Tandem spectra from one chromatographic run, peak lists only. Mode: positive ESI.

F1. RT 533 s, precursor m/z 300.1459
[77.034 ... 53 / 80.055 ... 276 / 89.058 ... 240 / 93.062 ... 91 / 106.065 ... 999 / 106.129 ... 57 / 106.961 ... 133 / 116.063 ... 49 / 118.993 ... 69 / 124.061 ... 49 / 137.005 ... 76 / 171.057 ... 45 / 224.053 ... 106 / 224.104 ... 66 / 240.106 ... 55 / 273.979 ... 53 / 282.082 ... 47 / 292.832 ... 50 / 294.703 ... 42 / 297.917 ... 53]

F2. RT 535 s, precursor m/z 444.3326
[45.034 ... 342 / 58.940 ... 152 / 89.061 ... 999 / 93.072 ... 274 / 97.876 ... 143 / 121.060 ... 740 / 144.915 ... 153 / 147.086 ... 330 / 164.142 ... 165 / 165.948 ... 128 / 210.049 ... 144 / 244.220 ... 122 / 315.200 ... 257 / 379.384 ... 138 / 399.696 ... 124]

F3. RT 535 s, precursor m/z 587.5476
[70.104 ... 88 / 88.076 ... 89 / 126.989 ... 105 / 152.146 ... 109 / 160.104 ... 83 / 166.187 ... 88 / 191.092 ... 107 / 225.008 ... 88 / 241.867 ... 91 / 256.166 ... 96 / 257.243 ... 88 / 276.084 ... 88 / 283.772 ... 88 / 331.382 ... 113 / 354.101 ... 93 / 396.350 ... 123 / 418.681 ... 97 / 421.920 ... 180 / 486.148 ... 97 / 489.681 ... 89 / 491.125 ... 149 / 511.457 ... 91 / 522.177 ... 123 / 544.416 ... 102 / 556.468 ... 106 / 587.554 ... 999]

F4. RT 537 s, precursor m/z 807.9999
[78.025 ... 58 / 82.925 ... 57 / 97.043 ... 68 / 144.156 ... 154 / 147.059 ... 57 / 151.099 ... 63 / 224.845 ... 58 / 230.816 ... 115 / 231.744 ... 62 / 268.088 ... 63 / 286.187 ... 57 / 299.694 ... 68 / 309.044 ... 58 / 320.858 ... 63 / 350.701 ... 79 / 368.696 ... 63 / 374.933 ... 71 / 482.556 ... 59 / 529.672 ... 62 / 554.911 ... 68 / 575.765 ... 191 / 575.941 ... 82 / 645.997 ... 59 / 683.282 ... 59 / 703.853 ... 163 / 726.849 ... 67 / 800.591 ... 179 / 808.000 ... 999]

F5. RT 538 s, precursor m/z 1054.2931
[58.904 ... 129 / 59.017 ... 107 / 85.971 ... 174 / 91.099 ... 113 / 115.154 ... 113 / 147.846 ... 114 / 160.023 ... 147 / 199.934 ... 159 / 207.033 ... 149 / 221.085 ... 230 / 281.058 ... 529 / 295.098 ... 121 / 355.075 ... 999 / 379.271 ... 106 / 415.022 ... 332 / 426.809 ... 114 / 429.065 ... 295 / 429.837 ... 259 / 430.069 ... 214 / 501.606 ... 144 / 503.101 ... 376 / 535.398 ... 113 / 555.168 ... 128 / 842.030 ... 283 / 850.376 ... 129 / 854.115 ... 121 / 858.536 ... 129 / 1013.138 ... 108]

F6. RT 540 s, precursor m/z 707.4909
[45.046 ... 999 / 321.163 ... 52 / 356.057 ... 53 / 607.401 ... 53 / 607.477 ... 57 / 648.518 ... 53 / 688.783 ... 49]

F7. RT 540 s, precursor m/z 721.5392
[59.061 ... 999 / 73.049 ... 54 / 84.089 ... 57 / 95.887 ... 93 / 95.908 ... 76 / 149.128 ... 65 / 235.071 ... 94 / 311.898 ... 59 / 347.294 ... 178 / 382.842 ... 70 / 397.262 ... 478 / 397.357 ... 86 / 397.414 ... 97 / 425.369 ... 60 / 439.742 ... 59 / 503.382 ... 86 / 533.287 ... 151 / 546.782 ... 54 / 569.250 ... 59 / 572.132 ... 91 / 585.981 ... 55 / 591.538 ... 63 / 592.535 ... 59 / 593.459 ... 180 / 663.444 ... 80 / 671.240 ... 132 / 684.856 ... 64 / 703.074 ... 61]

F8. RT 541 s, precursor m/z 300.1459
[45.033 ... 384 / 58.035 ... 93 / 75.021 ... 263 / 80.045 ... 277 / 93.057 ... 999 / 99.079 ... 101 / 104.054 ... 208 / 104.938 ... 92 / 106.064 ... 683 / 108.075 ... 467 / 168.192 ... 101 / 177.094 ... 119 / 180.090 ... 114 / 185.974 ... 109 / 211.116 ... 92 / 214.056 ... 102 / 219.256 ... 117]

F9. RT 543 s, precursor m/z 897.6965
[56.031 ... 206 / 100.935 ... 245 / 104.040 ... 234 / 130.064 ... 209 / 164.157 ... 372 / 216.247 ... 207 / 233.215 ... 244 / 241.123 ... 211 / 289.990 ... 281 / 303.929 ... 224 / 347.975 ... 208 / 349.391 ... 208 / 366.417 ... 279 / 386.081 ... 299 / 464.705 ... 321 / 505.060 ... 231 / 523.453 ... 227 / 525.201 ... 262 / 557.106 ... 261 / 559.779 ... 228 / 632.937 ... 242 / 707.699 ... 420 / 737.263 ... 224 / 785.401 ... 999 / 849.331 ... 286 / 855.175 ... 231 / 859.130 ... 852 / 894.812 ... 223]

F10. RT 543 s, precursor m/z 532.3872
[66.927 ... 268 / 89.057 ... 999 / 109.997 ... 131 / 121.062 ... 606 / 133.081 ... 108 / 133.942 ... 85 / 165.075 ... 324 / 165.135 ... 137 / 166.210 ... 82 / 266.992 ... 78 / 277.208 ... 185 / 301.019 ... 89 / 317.216 ... 106 / 317.769 ... 88 / 320.015 ... 81 / 339.688 ... 81 / 368.410 ... 81 / 398.779 ... 82 / 403.229 ... 132 / 403.692 ... 81 / 419.999 ... 89 / 420.294 ... 89 / 448.872 ... 81 / 465.935 ... 89 / 501.707 ... 94]

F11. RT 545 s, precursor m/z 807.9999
[66.937 ... 35 / 88.073 ... 34 / 202.805 ... 38 / 225.095 ... 35 / 248.068 ... 38 / 307.904 ... 32 / 404.280 ... 42 / 415.478 ... 37 / 433.394 ... 38 / 447.656 ... 32 / 501.928 ... 33 / 507.981 ... 39 / 534.469 ... 32 / 555.180 ... 37 / 583.163 ... 38 / 583.954 ... 35 / 596.064 ... 32 / 636.701 ... 35 / 680.221 ... 32 / 687.687 ... 39 / 693.150 ... 51 / 698.756 ... 32 / 717.507 ... 43 / 741.479 ... 38 / 781.602 ... 48 / 807.989 ... 999]

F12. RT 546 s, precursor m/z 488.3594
[45.034 ... 573 / 57.071 ... 999 / 104.104 ... 134 / 112.981 ... 116 / 121.059 ... 460 / 138.900 ... 156 / 199.797 ... 144 / 233.191 ... 802 / 262.110 ... 146 / 285.207 ... 133 / 293.286 ... 123 / 301.359 ... 169 / 307.941 ... 140 / 359.131 ... 176 / 359.196 ... 338 / 360.046 ... 216 / 360.809 ... 154 / 361.115 ... 123 / 365.802 ... 126 / 374.400 ... 108 / 405.113 ... 175 / 449.104 ... 146 / 460.520 ... 133 / 470.372 ... 123 / 471.544 ... 123]

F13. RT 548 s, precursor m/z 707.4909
[45.046 ... 999 / 99.087 ... 104 / 140.068 ... 73 / 263.974 ... 43 / 551.307 ... 68 / 607.383 ... 97 / 663.433 ... 117]

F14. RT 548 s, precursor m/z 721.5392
[59.061 ... 999 / 59.082 ... 184 / 80.949 ... 153 / 80.968 ... 155 / 104.926 ... 43 / 118.895 ... 41 / 151.000 ... 43 / 153.176 ... 114 / 202.904 ... 55 / 242.133 ... 64 / 249.000 ... 41 / 313.689 ... 52 / 313.733 ... 67 / 363.353 ... 45 / 397.275 ... 454 / 397.345 ... 130 / 419.140 ... 47 / 454.221 ... 65 / 459.226 ... 43 / 542.650 ... 58 / 547.414 ... 56 / 561.057 ... 44 / 587.429 ... 44 / 663.413 ... 44 / 663.465 ... 62 / 687.490 ... 44]

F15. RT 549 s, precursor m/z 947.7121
[87.071 ... 55 / 105.073 ... 144 / 110.929 ... 85 / 116.881 ... 50 / 185.114 ... 65 / 200.062 ... 58 / 235.167 ... 47 / 254.276 ... 105 / 313.747 ... 67 / 326.127 ... 47 / 337.266 ... 49 / 351.821 ... 81 / 460.335 ... 50 / 494.373 ... 50 / 543.029 ... 55 / 592.231 ... 50 / 607.449 ... 70 / 649.720 ... 74 / 663.475 ... 55 / 707.408 ... 58 / 725.147 ... 47 / 745.018 ... 50 / 798.165 ... 47 / 832.891 ... 54 / 844.492 ... 66 / 874.909 ... 109 / 923.510 ... 48 / 947.709 ... 999]

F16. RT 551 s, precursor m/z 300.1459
[93.056 ... 812 / 100.900 ... 133 / 106.064 ... 940 / 106.091 ... 365 / 106.121 ... 145 / 108.973 ... 999 / 121.013 ... 404 / 134.016 ... 190 / 134.092 ... 482 / 211.150 ... 146 / 236.092 ... 294 / 240.095 ... 190 / 261.963 ... 136 / 266.754 ... 123 / 270.104 ... 319 / 289.814 ... 133]

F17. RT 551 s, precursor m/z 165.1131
[42.034 ... 999 / 42.050 ... 208 / 44.000 ... 97 / 55.053 ... 401 / 136.965 ... 132 / 150.013 ... 248 / 150.866 ... 125]

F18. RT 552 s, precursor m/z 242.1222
[41.041 ... 249 / 47.034 ... 96 / 78.035 ... 91 / 93.053 ... 999 / 93.127 ... 100 / 94.061 ... 212 / 118.058 ... 356 / 127.857 ... 106 / 152.049 ... 154 / 192.925 ... 87 / 212.077 ... 87 / 212.990 ... 91]

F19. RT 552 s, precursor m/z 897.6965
[165.951 ... 67 / 247.835 ... 67 / 319.223 ... 211 / 325.972 ... 82 / 335.247 ... 131 / 405.956 ... 77 / 414.036 ... 66 / 450.043 ... 75 / 501.943 ... 81 / 576.069 ... 70 / 595.102 ... 116 / 595.474 ... 77 / 597.458 ... 207 / 618.213 ... 84 / 619.454 ... 138 / 626.941 ... 64 / 643.954 ... 66 / 655.535 ... 106 / 663.641 ... 120 / 718.680 ... 71 / 722.628 ... 70 / 723.554 ... 152 / 738.978 ... 65 / 763.855 ... 65 / 812.861 ... 65 / 832.814 ... 70 / 862.753 ... 118 / 897.685 ... 999]

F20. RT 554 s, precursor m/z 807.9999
[68.006 ... 179 / 71.054 ... 205 / 117.933 ... 147 / 127.048 ... 143 / 127.093 ... 362 / 127.116 ... 163 / 180.871 ... 144 / 184.068 ... 999 / 193.832 ... 165 / 194.238 ... 172 / 198.807 ... 157 / 210.091 ... 181 / 254.936 ... 154 / 319.932 ... 603 / 319.972 ... 222 / 327.893 ... 154 / 334.877 ... 180 / 338.196 ... 310 / 364.418 ... 219 / 370.385 ... 295 / 372.323 ... 334 / 388.171 ... 154 / 395.972 ... 143 / 527.349 ... 294 / 527.418 ... 206 / 554.668 ... 166 / 618.756 ... 154 / 708.797 ... 170]

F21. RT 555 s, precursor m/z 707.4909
[45.045 ... 999 / 45.065 ... 188 / 70.885 ... 91 / 73.940 ... 98 / 230.836 ... 97 / 238.234 ... 83 / 296.331 ... 79 / 323.325 ... 89 / 405.909 ... 101 / 445.180 ... 85 / 450.138 ... 90 / 466.032 ... 93 / 495.267 ... 168 / 499.370 ... 90 / 505.821 ... 83 / 556.130 ... 142 / 654.153 ... 90 / 678.748 ... 82]

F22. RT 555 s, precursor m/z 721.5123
[59.061 ... 999 / 85.997 ... 43 / 154.914 ... 80 / 182.070 ... 46 / 390.742 ... 55 / 397.270 ... 178 / 426.227 ... 51 / 455.556 ... 50 / 520.516 ... 44 / 540.956 ... 73]

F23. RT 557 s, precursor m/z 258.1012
[43.920 ... 109 / 47.984 ... 119 / 58.063 ... 508 / 77.041 ... 436 / 93.063 ... 206 / 94.058 ... 309 / 104.909 ... 112 / 106.062 ... 999 / 113.111 ... 107 / 132.135 ... 143 / 133.007 ... 683 / 133.046 ... 157 / 142.067 ... 351 / 170.795 ... 130 / 175.154 ... 127 / 193.978 ... 181 / 247.967 ... 121]

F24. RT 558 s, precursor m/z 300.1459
[69.070 ... 61 / 80.944 ... 60 / 89.063 ... 130 / 89.086 ... 46 / 93.064 ... 122 / 95.083 ... 55 / 106.063 ... 999 / 106.099 ... 162 / 108.972 ... 45 / 121.003 ... 188 / 137.007 ... 130 / 150.041 ... 86 / 236.109 ... 46 / 252.088 ... 64 / 300.145 ... 515]

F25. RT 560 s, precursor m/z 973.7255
[59.081 ... 38 / 93.069 ... 130 / 93.100 ... 56 / 168.990 ... 44 / 175.140 ... 100 / 175.161 ... 75 / 179.213 ... 32 / 204.813 ... 32 / 339.335 ... 32 / 362.770 ... 49 / 467.510 ... 32 / 520.223 ... 32 / 600.363 ... 39 / 603.604 ... 35 / 635.093 ... 32 / 658.760 ... 36 / 669.473 ... 59 / 675.614 ... 39 / 689.388 ... 44 / 715.373 ... 34 / 716.800 ... 48 / 778.353 ... 31 / 792.999 ... 31 / 796.000 ... 32 / 872.973 ... 31 / 897.872 ... 54 / 954.298 ... 51 / 973.730 ... 999]

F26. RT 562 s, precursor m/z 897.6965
[86.925 ... 43 / 96.004 ... 45 / 157.969 ... 43 / 172.043 ... 41 / 213.762 ... 57 / 215.183 ... 42 / 222.208 ... 46 / 234.118 ... 54 / 257.059 ... 54 / 282.709 ... 49 / 301.000 ... 48 / 374.952 ... 46 / 394.340 ... 45 / 478.378 ... 45 / 482.962 ... 59 / 490.845 ... 45 / 501.439 ... 42 / 584.635 ... 142 / 602.477 ... 51 / 607.775 ... 41 / 616.190 ... 57 / 679.299 ... 49 / 750.389 ... 62 / 780.904 ... 54 / 808.511 ... 50 / 852.992 ... 45 / 895.258 ... 41 / 897.701 ... 999]

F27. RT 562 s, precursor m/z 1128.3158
[73.048 ... 125 / 88.863 ... 86 / 182.147 ... 95 / 207.031 ... 90 / 223.804 ... 100 / 240.234 ... 88 / 267.017 ... 88 / 281.049 ... 698 / 282.053 ... 125 / 284.877 ... 94 / 295.094 ... 168 / 345.835 ... 119 / 355.064 ... 999 / 355.113 ... 321 / 369.147 ... 114 / 415.043 ... 133 / 429.074 ... 283 / 432.130 ... 142 / 503.106 ... 616 / 623.609 ... 172 / 716.435 ... 117 / 806.738 ... 182 / 832.761 ... 89 / 842.125 ... 89 / 905.844 ... 113 / 974.554 ... 83 / 1095.260 ... 141 / 1128.303 ... 481]

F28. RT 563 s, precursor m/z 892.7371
[69.998 ... 122 / 71.885 ... 170 / 105.073 ... 332 / 138.002 ... 154 / 167.140 ... 243 / 210.166 ... 131 / 243.118 ... 119 / 282.806 ... 131 / 285.255 ... 154 / 312.044 ... 191 / 419.307 ... 131 / 484.895 ... 130 / 515.517 ... 122 / 547.476 ... 430 / 547.536 ... 125 / 551.453 ... 130 / 571.465 ... 440 / 575.536 ... 243 / 596.471 ... 130 / 596.527 ... 196 / 597.467 ... 568 / 597.552 ... 130 / 612.455 ... 155 / 728.238 ... 410 / 736.965 ... 130 / 832.685 ... 124 / 874.616 ... 278 / 892.745 ... 999]

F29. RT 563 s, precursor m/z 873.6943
[116.930 ... 65 / 142.039 ... 80 / 221.225 ... 59 / 222.174 ... 60 / 276.956 ... 73 / 307.156 ... 98 / 345.909 ... 60 / 388.085 ... 89 / 465.537 ... 65 / 532.889 ... 65 / 537.847 ... 70 / 544.890 ... 60 / 593.445 ... 346 / 593.560 ... 111 / 593.878 ... 60 / 595.482 ... 76 / 595.533 ... 89 / 607.944 ... 71 / 619.463 ... 215 / 684.120 ... 65 / 684.616 ... 65 / 701.554 ... 70 / 708.574 ... 97 / 735.127 ... 62 / 740.947 ... 60 / 744.077 ... 65 / 744.249 ... 60 / 873.685 ... 999]

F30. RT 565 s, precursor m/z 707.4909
[45.047 ... 999 / 57.068 ... 153 / 57.089 ... 55 / 78.047 ... 134 / 97.103 ... 159 / 127.910 ... 66 / 177.968 ... 44 / 188.222 ... 46 / 196.853 ... 68 / 208.968 ... 44 / 291.073 ... 65 / 294.814 ... 46 / 370.098 ... 45 / 408.890 ... 47 / 411.740 ... 71 / 446.125 ... 51 / 454.007 ... 91 / 458.303 ... 51 / 473.843 ... 50 / 488.887 ... 44 / 529.249 ... 44 / 551.596 ... 44 / 575.586 ... 55 / 650.791 ... 84 / 664.843 ... 53 / 665.572 ... 77 / 669.580 ... 55 / 695.131 ... 45]

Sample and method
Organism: Rattus norvegicus
Run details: material: plasma; treatment: control diet (Amioca starch, no resistant starch); method: lipidomics CSH MS/MS positive; group: pooled sample per diet group
Data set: Metabolomics Workbench ST000343 - GNPS - Modification of metabolites by gut microbiota in response to diet
